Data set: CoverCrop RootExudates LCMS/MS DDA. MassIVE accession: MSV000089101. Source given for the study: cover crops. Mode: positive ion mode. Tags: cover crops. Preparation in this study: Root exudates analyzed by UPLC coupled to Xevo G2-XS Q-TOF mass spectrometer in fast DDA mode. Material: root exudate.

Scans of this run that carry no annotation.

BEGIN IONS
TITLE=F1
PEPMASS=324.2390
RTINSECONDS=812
192.0850 100
239.1758 71
157.1086 64
266.1934 53
238.1541 48
284.3054 43
252.1792 41
156.0657 40
199.1434 40
255.1705 38
296.8427 38
307.2568 38
109.1009 36
210.1257 36
282.1302 36
196.0047 35
280.2011 35
133.0657 33
END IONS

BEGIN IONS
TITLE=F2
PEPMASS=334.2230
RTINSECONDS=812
124.0526 100
276.1818 86
291.2034 46
167.9942 35
192.1750 35
292.2087 32
307.2127 32
159.1072 31
328.9743 31
334.2182 31
290.0479 28
END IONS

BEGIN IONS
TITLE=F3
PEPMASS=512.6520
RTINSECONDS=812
327.2002 100
89.0628 99
179.1249 81
206.2047 54
467.4706 54
240.1214 45
84.0855 42
226.2539 36
298.1284 35
322.9924 35
384.2596 35
454.3731 35
227.1220 30
495.2730 30
177.1130 29
234.1947 29
283.1707 29
467.4007 29
133.0870 28
123.1137 26
END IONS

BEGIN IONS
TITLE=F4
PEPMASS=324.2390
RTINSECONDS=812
238.1630 100
171.1050 74
252.1308 68
215.8951 66
241.1902 66
199.1290 63
212.0544 63
282.3264 63
210.1237 61
221.1066 55
227.0789 55
239.1335 55
282.0558 55
224.1416 53
308.1460 53
279.1220 50
137.0970 47
185.1478 47
237.0845 47
END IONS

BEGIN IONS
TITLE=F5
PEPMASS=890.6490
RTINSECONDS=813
445.3495 100
697.4052 73
876.6726 72
215.1405 63
347.2509 63
117.0902 59
349.2625 56
407.3040 52
616.4742 52
195.1500 48
391.2692 47
739.4993 42
885.4699 41
553.9156 40
90.0922 38
670.5385 38
464.3550 37
714.2796 37
827.7654 37
117.0968 37
438.8326 36
490.1149 34
END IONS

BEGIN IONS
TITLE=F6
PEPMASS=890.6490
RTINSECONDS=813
175.1352 100
354.3040 94
131.0782 90
270.7025 78
133.0911 77
115.0898 68
195.1552 66
883.6490 56
241.2852 51
466.3535 50
526.3907 50
451.3341 49
890.6508 49
175.1265 46
310.3155 45
430.1071 42
101.0938 35
366.2886 35
133.0835 34
212.1478 33
212.0667 31
446.8641 31
END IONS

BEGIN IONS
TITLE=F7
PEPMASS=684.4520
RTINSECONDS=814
684.4620 100
272.1755 4
620.4651 4
128.0713 3
161.0964 3
117.0997 3
129.0923 3
223.1649 2
471.1555 2
516.3070 2
516.4025 2
157.1257 2
301.2213 2
383.3250 2
586.4698 2
639.4005 2
109.0632 2
186.1160 2
235.2421 2
281.1276 2
290.2105 2
380.2455 2
END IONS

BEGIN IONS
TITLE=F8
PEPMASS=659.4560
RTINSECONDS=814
97.0689 100
99.0857 87
599.5416 85
650.2695 78
157.1160 70
101.0998 64
117.0945 61
177.1143 59
345.2433 58
459.2726 55
158.1364 52
598.8945 52
617.4341 48
132.1120 43
429.2861 43
487.3247 43
187.1351 42
109.0461 39
215.1443 39
487.3548 39
541.3008 39
293.2014 38
END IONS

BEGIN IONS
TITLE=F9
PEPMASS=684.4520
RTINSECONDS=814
398.3138 100
147.0984 95
243.1179 95
415.4321 89
257.2116 87
99.0826 74
118.0877 71
221.1461 68
529.4403 68
548.4985 68
366.2122 66
423.3285 63
475.3095 63
601.4120 63
642.8977 63
521.3156 58
449.4396 55
663.4450 55
97.0630 53
147.1134 53
108.0684 50
151.1113 50
END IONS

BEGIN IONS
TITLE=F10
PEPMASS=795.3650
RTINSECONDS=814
157.1223 100
100.1156 98
175.1363 97
525.4511 95
753.3911 71
365.2596 58
155.8278 55
429.2946 55
542.3740 52
307.2511 47
233.1775 44
602.8874 42
766.3568 42
276.7105 40
227.2121 39
291.2229 39
713.9709 39
247.1619 35
501.3880 35
556.3900 35
661.4426 35
81.0662 34
END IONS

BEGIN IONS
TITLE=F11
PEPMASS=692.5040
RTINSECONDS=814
157.1211 100
99.0872 84
692.5064 81
536.2861 57
99.0814 56
482.1924 50
295.2183 49
551.2298 49
116.0815 46
133.0911 46
482.8318 44
228.2059 43
531.4757 43
177.1186 38
175.1288 37
683.4403 34
464.3019 32
608.5103 32
222.9581 31
534.4531 31
115.0738 29
227.2007 29
END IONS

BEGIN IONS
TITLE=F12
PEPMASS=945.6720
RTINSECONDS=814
945.6684 100
101.0971 10
244.1575 8
572.3989 7
558.3983 7
349.2762 6
173.1249 6
352.2588 6
662.4710 6
753.5049 6
811.5917 6
249.1683 6
369.2480 6
302.2075 5
707.4747 5
394.2964 5
403.2210 5
757.5247 5
100.1174 4
281.6868 4
477.4094 4
909.6182 4
END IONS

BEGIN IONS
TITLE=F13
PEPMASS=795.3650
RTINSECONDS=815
175.1324 100
100.1179 82
349.2647 63
320.7467 56
291.2071 51
233.1719 46
244.1700 46
309.2318 45
628.3112 38
550.4581 36
694.4366 36
117.0966 35
328.2436 35
449.5066 34
607.5593 33
649.4022 33
133.0983 31
101.0639 30
539.2204 30
700.5439 30
777.5264 30
481.2611 29
END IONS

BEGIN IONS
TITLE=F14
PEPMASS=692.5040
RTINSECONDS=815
157.1299 100
175.1419 98
115.0757 85
612.5450 77
674.6778 62
206.1252 58
346.2928 47
540.1280 47
322.2769 42
352.1719 37
215.1618 35
227.0439 35
688.7492 35
117.0897 33
159.1371 33
233.1613 33
294.2378 33
415.2525 33
594.4930 33
653.4507 33
656.6213 33
672.0731 33
END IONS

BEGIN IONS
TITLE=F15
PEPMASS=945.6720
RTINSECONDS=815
945.6783 100
607.4255 27
937.1701 21
266.1900 19
765.5825 18
554.4370 17
117.0921 17
347.2404 15
186.1250 13
264.1735 12
447.3034 12
865.5911 12
504.1988 11
635.3201 11
695.4673 11
175.1338 10
687.6307 10
347.2083 9
719.5079 9
252.1617 9
793.5214 9
806.8343 9
END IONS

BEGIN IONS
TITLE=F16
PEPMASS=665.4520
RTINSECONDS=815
665.4421 100
227.2116 51
227.1977 50
228.2022 36
498.3072 22
440.7512 16
171.1065 14
157.1211 13
298.1414 12
171.1356 12
275.2393 10
553.3397 10
115.0802 10
621.4385 10
157.1026 10
567.3382 10
228.2179 10
578.4577 10
272.2391 9
177.1202 9
429.7978 8
554.3445 8
END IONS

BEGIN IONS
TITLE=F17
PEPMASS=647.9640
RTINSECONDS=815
215.1632 100
175.1324 96
303.2403 58
562.3464 53
157.1268 53
273.1941 52
630.5817 51
548.4343 46
157.1195 40
502.1654 37
95.0856 36
173.1163 36
460.1312 31
116.1068 29
352.3227 29
533.4241 29
567.4456 29
101.1028 28
250.2285 28
383.7155 28
613.4051 28
631.4564 28
END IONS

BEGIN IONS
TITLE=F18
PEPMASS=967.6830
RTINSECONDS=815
317.2197 100
186.1237 69
273.1866 65
367.2371 57
930.6222 57
495.2678 51
331.2217 49
960.1416 45
255.1551 44
197.1192 43
380.2766 41
556.3911 41
664.8748 41
115.0686 34
303.2121 32
737.4769 31
888.7695 31
389.2613 30
239.1584 27
664.4299 27
717.4573 27
829.4174 27
END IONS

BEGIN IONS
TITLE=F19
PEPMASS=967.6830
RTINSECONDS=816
967.6759 100
465.2685 11
737.5254 9
175.1325 8
635.0234 8
307.2652 8
302.2151 5
441.3681 5
234.1818 5
228.1565 4
543.3633 4
293.1975 4
253.1511 4
655.9558 4
858.5676 4
141.1684 4
361.7616 4
148.0414 4
757.4311 4
620.4016 4
100.1182 3
948.8311 3
END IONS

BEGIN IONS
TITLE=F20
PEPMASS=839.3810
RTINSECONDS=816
291.2240 100
117.0970 86
157.1231 69
290.7279 50
233.1751 49
115.0798 48
206.1404 46
703.5014 44
224.1429 32
117.0748 30
407.3098 29
631.1437 29
739.5415 29
630.4562 28
740.4739 28
423.2869 27
611.4245 26
662.4423 26
233.1845 24
625.6169 24
470.3581 23
234.1879 22
END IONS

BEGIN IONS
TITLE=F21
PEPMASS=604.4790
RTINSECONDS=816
382.0772 100
133.0906 78
74.0982 75
377.2689 71
307.1655 69
558.2489 65
246.1848 63
151.0815 57
159.0073 55
435.3261 55
105.0025 49
413.1381 49
345.2162 43
439.4286 41
561.3722 41
586.5226 41
97.1058 39
104.9979 39
109.0977 39
375.2957 39
563.3715 39
271.2346 37
END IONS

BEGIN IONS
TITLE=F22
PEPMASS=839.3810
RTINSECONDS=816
233.1732 100
656.5015 95
117.0918 87
117.0993 73
458.8512 61
157.1187 59
349.2618 55
100.1122 53
214.1197 53
186.1225 51
310.2318 51
346.1157 51
379.2755 51
510.1929 51
579.4038 51
619.6957 51
746.5617 51
59.0332 49
120.9940 49
163.0366 49
233.2135 49
271.1780 49
END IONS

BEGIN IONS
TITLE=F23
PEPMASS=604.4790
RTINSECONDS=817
347.2173 100
134.1125 96
74.1023 84
100.1122 76
263.1648 60
327.2136 56
231.1808 53
486.2520 51
447.3070 49
587.5184 49
505.3193 47
522.9709 47
499.0434 44
499.3282 44
587.4586 44
74.0963 42
382.1321 42
55.0148 40
161.1009 40
169.1915 40
335.2613 40
363.2158 40
END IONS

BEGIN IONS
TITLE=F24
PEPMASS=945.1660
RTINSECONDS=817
945.1576 100
331.7256 12
331.7435 12
173.1013 12
302.2021 11
244.1620 10
273.1886 10
115.0788 10
197.1253 9
117.0924 8
159.1318 8
349.2458 7
175.1302 7
711.4740 7
937.1525 7
725.4569 7
751.6319 7
243.1611 6
661.4611 6
611.4990 6
324.7218 6
313.2017 6
END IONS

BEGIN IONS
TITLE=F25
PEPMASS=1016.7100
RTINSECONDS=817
1016.7150 100
527.3561 77
727.4645 67
327.2589 39
327.2454 31
728.4752 27
528.3578 25
602.3491 20
1000.6564 20
745.4678 18
401.2225 16
517.2358 14
728.5012 13
383.2030 12
328.2666 12
328.2498 10
529.3698 10
885.5596 9
715.1000 8
542.4259 8
724.4413 8
201.1116 7
END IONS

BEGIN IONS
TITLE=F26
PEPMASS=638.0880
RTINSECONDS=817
582.4102 100
313.2284 90
87.0521 70
491.3127 60
597.3984 60
389.2333 49
272.2137 44
564.4009 42
233.1830 41
620.4310 38
117.1026 37
377.2245 37
291.2186 36
371.3420 36
443.3130 36
210.1498 34
265.1727 34
309.2042 34
101.0966 33
186.1166 33
294.2050 33
401.2436 33
END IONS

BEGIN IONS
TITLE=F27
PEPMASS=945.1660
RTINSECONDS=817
945.1630 100
289.1824 13
133.0862 12
115.0778 11
264.1833 11
677.4375 10
324.7288 9
117.0920 9
937.1679 9
101.0981 8
323.2235 8
87.0508 8
500.8452 7
371.2361 7
490.3377 6
331.7308 6
644.0739 6
586.3273 6
759.0090 6
216.1349 6
910.6954 6
938.7049 6
END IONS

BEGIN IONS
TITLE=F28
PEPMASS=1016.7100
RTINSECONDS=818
527.3656 100
727.4663 72
327.2595 31
728.4763 29
327.2468 22
528.3602 21
729.3788 18
727.4985 17
1000.7199 15
527.3409 15
767.5407 11
855.5015 11
328.2646 10
728.4535 10
300.1279 9
724.5109 8
856.5176 8
893.0991 8
999.6476 7
528.3077 7
547.3201 7
255.2417 5
END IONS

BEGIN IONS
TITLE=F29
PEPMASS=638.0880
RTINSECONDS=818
152.0986 100
449.3112 48
117.0900 47
569.3712 47
151.0858 44
494.4124 33
468.3005 31
147.0706 30
489.3080 25
561.3494 24
519.3217 21
367.2845 21
475.3324 19
314.2083 18
133.0846 17
569.8569 17
100.1132 16
331.1986 16
571.8622 16
128.0745 16
227.2022 16
316.1876 16
END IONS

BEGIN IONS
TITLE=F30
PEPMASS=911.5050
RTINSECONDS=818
911.5032 100
761.1921 2
289.2117 2
456.2986 2
462.3301 2
567.9105 2
800.5301 1
291.2238 1
433.1196 1
253.1609 1
370.8911 1
498.3684 1
792.4854 1
813.2261 1
832.6228 1
289.1316 1
545.6046 1
749.9900 1
138.0898 1
599.4464 1
865.6247 1
219.1970 1
END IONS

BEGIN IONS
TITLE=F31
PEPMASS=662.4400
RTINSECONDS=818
495.2624 100
157.1236 89
645.5838 80
162.1110 67
579.4091 59
361.1443 54
520.2314 50
459.2000 49
529.2306 49
641.5013 49
450.3315 47
347.0886 41
642.4224 41
555.4125 39
117.0897 38
461.4642 37
407.0754 36
435.4600 36
598.5578 34
END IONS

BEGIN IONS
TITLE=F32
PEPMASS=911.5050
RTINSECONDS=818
911.5014 100
887.5877 2
890.1448 2
265.9164 1
644.4138 1
453.2253 1
705.4948 1
693.4615 1
115.0721 1
284.2097 1
525.6266 1
633.3635 1
758.0288 1
64.9822 1
772.6330 1
233.1729 1
897.4911 1
117.0867 1
351.1972 1
587.3923 1
239.2369 1
677.6401 1
END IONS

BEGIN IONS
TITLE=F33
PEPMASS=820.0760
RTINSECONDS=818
175.1389 100
661.4420 51
186.1322 51
447.3076 46
115.0847 45
131.0399 42
738.4874 34
131.0738 32
774.6479 32
164.0921 31
396.2578 31
442.3645 27
445.3592 27
489.3189 26
436.2350 24
662.9567 24
802.2700 23
431.7643 22
446.2829 22
663.4289 22
681.2623 22
177.1188 21
END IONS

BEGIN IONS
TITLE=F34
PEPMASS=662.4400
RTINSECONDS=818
639.0857 100
581.5389 60
263.2626 55
656.9320 55
607.3885 46
241.1460 45
607.4056 30
177.1675 22
280.2668 22
317.2636 22
331.1924 22
483.3565 22
291.2162 21
636.0919 21
534.3410 18
550.3221 18
435.3595 18
518.4539 17
629.4302 17
100.1119 16
137.1297 16
171.1068 16
END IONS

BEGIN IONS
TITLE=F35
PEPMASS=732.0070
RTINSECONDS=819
157.1223 100
177.1197 64
206.1378 47
215.1641 25
233.1785 18
309.1950 18
59.0476 18
590.3322 17
723.5038 17
647.4885 16
240.2534 16
267.1171 15
328.1902 15
359.3452 14
599.4487 14
407.2922 13
361.2183 11
89.0591 10
237.1447 10
255.1619 10
274.2093 10
476.2446 10
END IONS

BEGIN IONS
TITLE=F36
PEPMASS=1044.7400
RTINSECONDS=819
809.0865 100
528.8447 62
523.3237 57
866.6080 57
495.2384 55
678.0921 53
758.4852 53
727.4681 51
485.3127 47
993.7274 47
220.1264 45
999.6645 45
231.1707 42
277.7041 40
309.2271 38
394.7959 38
1029.9891 38
709.5025 34
727.4388 34
787.5297 34
856.5110 34
END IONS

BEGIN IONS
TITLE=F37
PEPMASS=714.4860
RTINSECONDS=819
157.1279 100
712.4697 88
698.4742 81
117.0932 69
177.1167 65
133.0868 60
520.3199 50
108.0906 46
415.7905 40
216.1171 38
433.2544 38
223.0557 37
516.8353 36
551.4731 36
186.1258 34
305.2215 34
392.2261 34
548.3661 33
640.3927 33
173.1217 32
444.2951 32
515.0261 32
END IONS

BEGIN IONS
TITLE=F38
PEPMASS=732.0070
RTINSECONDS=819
157.1238 100
157.1168 69
206.1373 58
121.0686 47
215.1693 44
117.0984 32
391.2620 32
235.1600 30
206.1297 29
329.1927 28
732.0025 25
117.0897 24
274.2057 24
536.5085 21
81.0289 20
533.4998 20
551.4862 20
289.1621 19
542.1724 19
163.0774 17
133.0936 17
429.2814 16
END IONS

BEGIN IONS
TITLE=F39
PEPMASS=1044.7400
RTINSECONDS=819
527.3586 100
592.4249 98
489.3095 57
407.2870 51
554.0994 51
729.3616 51
788.0501 51
774.4777 49
921.6577 49
80.9332 47
705.3739 47
327.2616 45
251.1912 43
655.4125 43
806.1899 43
808.5525 43
893.8089 43
896.5051 43
409.8045 40
874.5710 40
477.2213 38
727.4647 38
END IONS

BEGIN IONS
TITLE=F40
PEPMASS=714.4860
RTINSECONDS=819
697.4223 100
175.1429 77
604.5693 70
204.1158 66
674.4905 64
714.4941 64
607.4221 53
671.4216 53
557.4592 48
462.2792 45
521.3270 45
628.3909 45
369.3214 44
617.4841 44
233.1891 42
634.4788 41
639.3923 39
127.1189 38
175.1046 38
279.0999 38
644.4134 38
367.2368 36
END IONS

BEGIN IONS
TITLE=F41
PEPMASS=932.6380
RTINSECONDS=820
932.6338 100
853.5887 7
911.2709 4
916.5740 4
803.6783 3
835.4652 3
233.1795 3
617.5092 3
273.2204 3
748.4918 3
279.1813 2
341.2054 2
737.4781 2
280.1882 2
869.5650 2
457.0528 2
636.7209 2
59.0505 2
192.1580 2
571.4792 2
351.2092 2
455.1776 2
END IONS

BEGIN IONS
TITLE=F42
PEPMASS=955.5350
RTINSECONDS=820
926.1337 100
897.6552 88
313.2463 83
449.3724 81
349.2501 59
692.7663 59
823.5345 59
876.6757 59
191.1245 57
663.9646 57
334.7303 52
481.2519 52
421.1449 50
767.2200 50
460.3679 48
660.4800 48
734.5411 48
836.5623 48
544.4031 45
787.0263 45
904.1264 45
349.2045 43
END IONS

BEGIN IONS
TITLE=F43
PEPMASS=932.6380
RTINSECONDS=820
932.6288 100
596.4445 5
816.5873 4
463.2914 4
809.5333 4
175.1321 3
118.0976 3
231.1612 3
855.9503 3
115.0738 3
128.0803 2
628.8875 2
588.4031 2
602.4673 2
787.4697 2
853.5770 2
265.1744 2
890.5930 2
335.7355 2
461.6770 2
749.4972 2
809.5814 2
END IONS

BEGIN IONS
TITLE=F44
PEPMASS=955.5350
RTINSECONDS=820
955.5272 100
709.4936 4
329.2401 3
571.2802 3
700.0317 3
798.2938 3
913.9507 2
505.3225 2
590.9207 2
775.1804 2
863.7907 2
678.4277 2
277.2135 2
573.4474 2
786.0622 2
133.0859 2
458.2556 2
334.9144 2
751.7968 2
789.1669 2
175.0573 2
233.1676 2
END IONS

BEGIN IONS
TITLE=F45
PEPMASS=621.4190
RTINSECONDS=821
621.4266 100
535.3812 13
233.1716 10
432.2141 10
227.2138 7
117.0896 7
563.3772 7
331.2124 6
559.5398 5
375.1912 4
208.1047 4
481.3019 4
604.4678 4
89.0618 4
173.1628 4
377.2143 4
464.2403 4
142.1520 4
196.1224 4
321.2146 4
449.3384 4
426.1904 3
END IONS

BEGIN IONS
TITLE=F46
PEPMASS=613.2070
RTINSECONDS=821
297.0852 100
240.2047 89
90.0653 74
355.0789 72
298.0857 69
415.2527 68
283.0645 58
505.3485 58
562.3627 58
223.0849 55
163.1536 54
281.0461 54
553.4899 54
133.0863 53
387.2469 53
405.2593 51
420.0854 50
265.1083 49
395.2552 45
452.2351 45
356.0791 44
351.2504 42
END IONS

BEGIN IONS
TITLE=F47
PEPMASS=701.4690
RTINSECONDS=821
159.1405 100
371.2448 51
137.1034 41
89.0613 38
663.9413 38
407.4607 36
535.3492 36
651.4407 36
658.0037 36
89.0663 34
447.2859 32
584.4628 32
701.4668 32
476.2954 31
659.4235 31
388.2317 29
133.0826 27
417.2429 27
450.2707 27
497.3058 27
612.3924 27
157.1342 27
END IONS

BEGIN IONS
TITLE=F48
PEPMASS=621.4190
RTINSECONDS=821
394.2563 100
227.1973 99
117.1008 91
374.2246 74
278.2579 73
303.2469 70
360.3404 63
443.3095 63
415.2628 53
610.4092 51
207.2177 44
215.1632 44
365.2104 44
209.1960 43
303.2270 40
208.1797 39
557.3746 39
175.1350 37
468.2825 37
248.2429 36
377.2111 36
551.3292 36
END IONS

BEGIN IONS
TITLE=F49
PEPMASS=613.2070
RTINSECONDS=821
415.2626 100
284.0568 74
513.0969 54
133.0894 52
458.3092 51
357.0698 47
505.3594 42
448.2968 41
219.2049 39
282.0495 39
355.0783 39
111.1237 38
525.3492 35
233.1797 34
298.0831 33
466.3022 33
549.1407 33
545.8715 31
553.3585 31
271.1990 29
389.2489 29
457.2412 29
END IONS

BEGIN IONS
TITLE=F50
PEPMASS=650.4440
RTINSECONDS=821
157.1229 100
251.1539 75
342.0312 71
115.0770 65
578.5637 58
505.3510 57
611.4217 55
339.1882 48
330.2613 42
81.0705 40
90.0679 40
312.1994 40
136.1172 38
310.2245 38
565.3224 38
264.9152 37
266.2488 37
625.5005 37
386.3954 35
508.3857 35
166.1250 34
349.2160 32
END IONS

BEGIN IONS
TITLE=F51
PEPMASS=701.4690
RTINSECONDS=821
117.0901 100
73.0674 72
571.4817 70
693.4782 62
448.2820 57
177.1116 56
670.4095 56
377.1917 55
133.0866 53
459.2711 49
89.0629 47
255.1478 46
349.2535 43
353.9861 43
117.0982 39
151.0845 39
584.3738 37
694.9537 37
425.3941 36
438.2798 36
147.1077 34
236.1348 34
END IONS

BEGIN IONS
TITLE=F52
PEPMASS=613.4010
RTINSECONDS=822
613.4059 100
554.2894 45
575.4612 45
447.3026 38
415.2551 35
432.2522 35
157.0972 34
388.9437 32
467.8285 32
415.2797 29
151.1096 26
563.4180 26
261.1924 24
505.3254 23
467.8151 22
427.3236 21
239.1482 20
255.2299 20
328.1268 20
422.2290 20
428.2791 20
89.0602 19
END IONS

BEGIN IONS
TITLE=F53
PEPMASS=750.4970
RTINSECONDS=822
750.5026 100
259.2125 3
451.3637 2
518.4671 2
625.3603 2
81.0342 2
733.6299 2
583.8820 2
468.3044 2
673.4888 1
336.3304 1
313.2660 1
252.2023 1
299.2785 1
539.4973 1
224.1562 1
629.4183 1
631.4915 1
688.4426 1
688.5945 1
135.1008 1
373.3364 1
END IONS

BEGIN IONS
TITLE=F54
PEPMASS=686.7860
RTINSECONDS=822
463.3551 100
202.1413 93
641.5385 51
399.1851 48
233.1923 46
223.1542 45
133.0921 42
684.2705 39
281.2687 38
173.1239 37
370.2740 37
291.1344 35
556.8639 35
273.1951 34
507.3177 31
546.3685 31
595.3644 31
467.7870 30
END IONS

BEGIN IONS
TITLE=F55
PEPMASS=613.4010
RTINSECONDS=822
415.2603 100
438.2799 65
133.0835 62
133.0907 56
447.3056 51
177.1114 50
381.2541 50
91.0593 46
314.2051 46
613.4025 46
503.3130 43
189.1624 39
351.7105 38
184.1329 36
233.1770 36
175.1006 33
133.0754 33
371.2403 32
591.8777 32
282.2191 31
327.2122 30
602.3940 30
END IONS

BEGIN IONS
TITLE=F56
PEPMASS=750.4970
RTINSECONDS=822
750.5051 100
671.3280 3
732.6569 2
551.5190 2
312.3057 2
485.2800 1
571.3250 1
748.8889 1
673.4257 1
701.9266 1
305.1720 1
732.4315 1
175.1376 1
459.1525 1
504.3464 1
139.1202 1
171.1059 1
233.1698 1
261.1745 1
358.2336 1
710.9775 1
708.3602 1
END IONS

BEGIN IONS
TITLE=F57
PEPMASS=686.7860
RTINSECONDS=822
660.4029 100
257.8362 62
175.1382 57
239.1550 55
468.3156 42
330.1935 36
418.7453 34
90.0654 31
497.2920 31
133.0979 30
176.1373 30
412.4221 30
475.3114 30
222.1958 29
459.2788 29
585.3732 29
108.0811 28
239.1087 28
421.2632 28
647.0323 28
427.3466 27
439.2715 27
END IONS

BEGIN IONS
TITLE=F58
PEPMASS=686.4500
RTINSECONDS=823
686.4421 100
470.3091 74
367.7296 56
339.2574 47
281.2195 45
283.2632 44
270.2160 40
447.4205 40
660.3823 36
175.1318 34
101.0969 31
519.8281 31
338.1956 30
382.3859 30
383.2827 30
511.8217 30
669.5009 30
440.7621 29
529.2682 29
583.3837 29
180.1002 28
280.1107 28
END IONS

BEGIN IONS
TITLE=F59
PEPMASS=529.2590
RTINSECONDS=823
371.2452 100
448.3077 62
449.3314 62
259.2479 56
370.7989 41
489.4004 40
282.1776 38
516.3394 38
343.1384 37
458.2952 37
195.1172 34
446.8051 34
516.8460 34
249.1880 33
427.2780 33
430.2806 33
302.2900 32
389.2528 30
409.3365 30
133.0838 29
506.3404 27
101.0935 26
END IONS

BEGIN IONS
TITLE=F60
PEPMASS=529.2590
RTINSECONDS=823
295.1756 100
447.2848 56
122.0671 40
511.4381 32
135.0781 31
389.2665 31
198.1348 29
510.4438 27
123.1202 26
231.1741 25
505.3193 25
117.0952 24
351.7210 24
133.0870 22
142.9402 22
198.1515 22
351.2287 22
400.2130 21
98.0739 20
409.2580 20
233.1693 19
360.2119 19
END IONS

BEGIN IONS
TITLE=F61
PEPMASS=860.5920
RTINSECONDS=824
860.5829 100
231.1424 3
414.9109 3
574.3605 2
530.2473 2
518.3727 2
293.0743 2
322.2252 2
199.2000 2
315.2309 2
325.1455 2
786.5599 2
851.5460 1
141.1034 1
363.2431 1
543.2151 1
131.0672 1
219.1546 1
351.2179 1
539.3157 1
616.4116 1
810.8303 1
END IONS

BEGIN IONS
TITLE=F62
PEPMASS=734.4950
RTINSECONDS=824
734.4988 100
726.7734 13
718.5928 9
402.7597 7
651.3552 6
617.5537 6
689.4282 5
194.0873 5
101.0668 4
115.0734 4
540.3950 4
680.5470 4
699.5502 4
729.9860 4
678.4233 4
681.6839 4
100.1133 3
324.2777 3
598.5383 3
661.4614 3
685.4240 3
497.3570 3
END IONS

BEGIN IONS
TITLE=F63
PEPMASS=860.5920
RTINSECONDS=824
860.5791 100
358.2534 6
617.2929 6
527.3798 5
569.4209 4
619.3706 4
773.5942 3
843.6072 3
550.9485 3
253.1839 3
729.4773 3
323.2301 2
422.8510 2
598.4650 2
585.3916 2
589.6616 2
441.2979 2
686.4468 2
779.5697 2
782.9461 2
293.1444 2
545.3585 2
END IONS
